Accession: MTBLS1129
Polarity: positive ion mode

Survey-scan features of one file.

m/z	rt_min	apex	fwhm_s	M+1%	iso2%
652.291	5.98	4.3e3	2	-	-
303.648	5.99	2.8e4	3	30	-
266.638	5.99	6.6e3	5	-	-
237.002	5.99	4.3e3	3	-	-
473.197	5.99	2.2e4	3	21	-
500.272	5.99	1.7e4	3	-	-
516.240	5.99	1.2e4	3	25	-
337.272	5.99	1.0e4	4	21	-
460.279	5.99	9.0e3	3	-	-
478.516	5.99	4.4e3	2	-	-
502.293	6.00	3.1e4	2	-	-
258.623	6.00	1.6e4	3	-	-
590.316	6.00	1.6e4	3	29	-
457.398	6.00	9.7e3	3	27	-
455.188	6.00	7.4e3	4	-	-
518.289	6.01	9.5e3	2	48	-
508.341	6.01	4.9e3	4	29	-
188.920	6.01	1.3e4	2	-	-
318.878	6.01	1.1e4	2	-	-
231.908	6.01	8.7e3	16	-	-
151.035	6.01	7.8e3	18	-	-
279.092	6.02	1.0e4	47	-	-
619.262	6.02	3.5e3	3	-	-
621.282	6.02	2.9e4	3	22	5
483.248	6.02	2.8e4	2	-	-
291.646	6.02	2.3e4	3	29	-
627.297	6.02	2.2e4	3	35	8
566.323	6.02	1.7e4	2	27	-
330.120	6.02	1.4e4	4	52	-
459.355	6.02	1.4e4	3	-	-
588.312	6.02	1.1e4	4	40	-
550.302	6.02	1.0e4	2	67	-
319.194	6.02	9.2e3	3	17	-
531.326	6.02	9.1e3	2	84	-
281.645	6.02	8.6e3	4	29	-
551.311	6.02	7.9e3	3	53	-
240.099	6.02	7.8e3	3	-	-
372.529	6.02	7.8e3	3	57	-
526.344	6.02	7.3e3	2	-	-
279.951	6.02	6.5e3	2	-	-
581.799	6.02	6.2e3	3	76	-
643.269	6.02	6.2e3	3	-	-
589.786	6.02	5.2e3	3	-	-
610.307	6.02	5.1e3	3	40	-
626.276	6.02	5.1e3	3	-	-
308.623	6.02	4.7e3	3	38	-
594.263	6.02	4.5e3	3	-	-
799.478	6.02	4.3e3	2	55	-
689.256	6.02	4.2e3	3	40	-
289.630	6.02	3.7e3	4	-	-
558.791	6.02	3.5e3	2	-	-
313.634	6.03	1.5e4	3	45	-
270.642	6.03	7.3e3	2	-	-
628.293	6.03	7.1e3	3	25	-
626.268	6.03	5.0e3	4	-	-
316.608	6.03	4.1e3	3	32	-
236.999	6.03	4.0e3	2	-	-
603.294	6.03	4.0e3	5	-	-
688.242	6.03	3.6e3	4	-	-
327.076	6.03	5.2e3	3	-	-
436.283	6.04	1.5e4	4	-	-
424.281	6.04	4.3e3	4	29	-
546.355	6.05	7.8e3	2	29	-
398.762	6.06	3.7e3	41	-	-
289.153	6.06	3.7e3	2	-	-
184.002	6.07	1.0e4	6	-	-
272.933	6.07	6.6e3	8	-	-
184.005	6.07	1.0e4	3	-	-
236.999	6.07	4.8e3	3	-	-
330.336	6.08	1.0e4	3	21	-
184.985	6.08	3.8e3	39	-	-
386.325	6.09	6.0e3	3	29	-
448.340	6.10	7.9e3	3	28	-
272.936	6.10	6.6e3	6	-	-
239.966	6.10	7.2e3	5	-	-
185.115	6.10	6.9e3	7	-	-
466.293	6.11	7.3e3	4	-	-
332.333	6.11	3.6e3	3	-	-
165.991	6.11	4.5e3	5	-	-
235.169	6.12	1.0e4	3	-	-
231.618	6.12	5.1e3	3	-	-
468.343	6.12	4.0e3	3	27	-
605.548	6.12	5.6e3	79	-	-
369.351	6.13	9.8e3	56	-	-
273.646	6.13	1.5e4	3	28	-
301.075	6.14	3.8e3	76	-	-
286.310	6.14	1.3e4	2	-	-
492.241	6.14	1.2e4	3	22	-
452.273	6.14	5.3e3	3	-	-
246.623	6.15	2.3e4	3	22	-
476.274	6.15	1.7e4	3	21	-
449.195	6.15	1.0e4	3	22	-
530.321	6.15	9.8e3	3	24	-
268.301	6.15	6.8e3	3	-	-
452.278	6.15	5.4e3	3	-	-
237.002	6.15	4.5e3	3	-	-
570.355	6.15	2.6e4	3	28	6
546.356	6.15	8.5e3	3	32	-
304.655	6.15	7.7e3	2	38	-
592.338	6.15	6.2e3	2	33	-
279.233	6.16	1.3e4	4	-	-
494.290	6.16	1.0e4	2	57	-
506.361	6.16	4.4e3	4	-	-
462.298	6.16	2.3e4	3	21	-
421.340	6.16	8.4e3	3	21	-
595.261	6.16	3.5e3	4	46	-
259.661	6.17	1.1e4	3	-	-
586.305	6.17	9.5e3	3	31	-
502.345	6.17	7.9e3	3	30	-
354.229	6.17	5.7e3	2	-	-
526.298	6.17	5.1e3	3	63	-
459.246	6.17	2.7e4	3	24	4
336.222	6.17	2.7e4	3	18	-
276.654	6.17	2.6e4	4	25	-
301.634	6.17	1.7e4	3	42	-
564.314	6.17	1.4e4	3	36	25
497.972	6.17	1.4e4	2	-	-
295.193	6.17	1.3e4	3	-	-
507.326	6.17	1.3e4	3	69	-
259.658	6.17	1.3e4	3	38	-
356.528	6.17	9.1e3	2	64	-
762.976	6.17	8.1e3	2	84	-
557.799	6.17	7.8e3	3	18	-
518.732	6.17	7.3e3	2	-	-
269.643	6.17	7.1e3	3	-	-
991.670	6.17	6.4e3	3	46	-
665.259	6.17	6.0e3	3	34	-
374.192	6.17	6.0e3	3	17	-
549.312	6.17	5.8e3	3	-	-
267.943	6.17	5.7e3	2	-	-
618.245	6.17	5.7e3	3	-	-
619.266	6.17	4.9e3	3	-	-
576.281	6.17	4.6e3	3	-	-
648.272	6.17	4.3e3	3	51	-
524.298	6.17	4.1e3	3	42	-
602.272	6.17	4.1e3	3	-	-
805.466	6.17	3.7e3	2	81	-
565.784	6.17	3.6e3	3	-	-
280.170	6.18	1.6e4	2	23	-
318.119	6.18	8.2e3	3	-	-
549.302	6.18	5.5e3	3	34	-
269.647	6.18	7.1e3	3	-	-
627.529	6.21	3.6e3	4	51	-
272.936	6.21	6.1e3	6	-	-
398.761	6.22	3.7e3	5	-	-
332.329	6.22	8.3e3	3	-	-
90.507	6.23	1.3e4	49	-	-
99.513	6.23	4.7e3	47	-	-
167.549	6.23	3.8e3	118	-	-
184.003	6.23	9.4e3	3	-	-
185.115	6.23	6.4e3	5	-	-
272.933	6.23	5.9e3	3	-	-
91.505	6.23	5.5e3	49	-	-
236.999	6.23	4.8e3	6	-	-
217.104	6.23	3.8e3	15	-	-
303.233	6.24	7.4e3	5	24	-
115.963	6.24	7.2e3	96	-	-
337.273	6.24	6.1e3	3	25	-
184.984	6.24	4.3e3	5	-	-
124.087	6.24	3.0e4	70	-	-
141.000	6.24	1.1e4	121	-	-
504.307	6.24	9.2e3	3	24	-
255.945	6.24	8.9e3	7	-	-
239.966	6.24	6.5e3	7	-	-
165.045	6.24	4.0e3	8	-	-
217.107	6.24	3.8e3	6	-	-
371.266	6.24	3.5e3	16	-	-
165.988	6.25	5.0e3	40	-	-
225.911	6.25	4.7e3	46	-	-
399.767	6.25	4.6e3	3	-	-
796.537	6.25	1.2e4	3	40	14
292.654	6.26	2.7e4	3	29	-
630.303	6.26	4.0e3	2	-	-
284.668	6.26	3.5e3	3	-	-
336.310	6.27	2.4e4	2	-	-
757.469	6.27	1.3e4	3	-	-
365.135	6.27	8.1e3	2	-	-
555.234	6.27	7.5e3	2	-	-
329.208	6.27	7.2e3	2	-	-
782.558	6.27	7.0e3	3	43	-
780.548	6.27	6.4e3	3	-	-
560.224	6.27	5.5e3	2	-	-
255.628	6.27	2.2e4	3	21	-
538.244	6.27	1.4e4	2	34	-
151.096	6.27	1.0e4	2	-	-
265.596	6.27	8.3e3	2	-	-
247.633	6.27	8.0e3	2	-	-
288.600	6.27	7.6e3	3	-	-
375.203	6.27	6.8e3	4	-	-
782.566	6.27	6.6e3	3	46	-
380.334	6.27	6.6e3	2	-	-
492.739	6.27	6.3e3	2	-	-
474.260	6.27	5.9e3	3	-	-
510.209	6.27	5.9e3	3	-	-
484.251	6.27	5.1e3	3	61	-
467.205	6.27	5.0e3	3	-	-
401.286	6.27	3.5e3	3	-	-
603.297	6.28	1.9e4	2	25	-
490.222	6.28	1.6e4	3	22	-
454.792	6.28	1.3e4	1	-	-
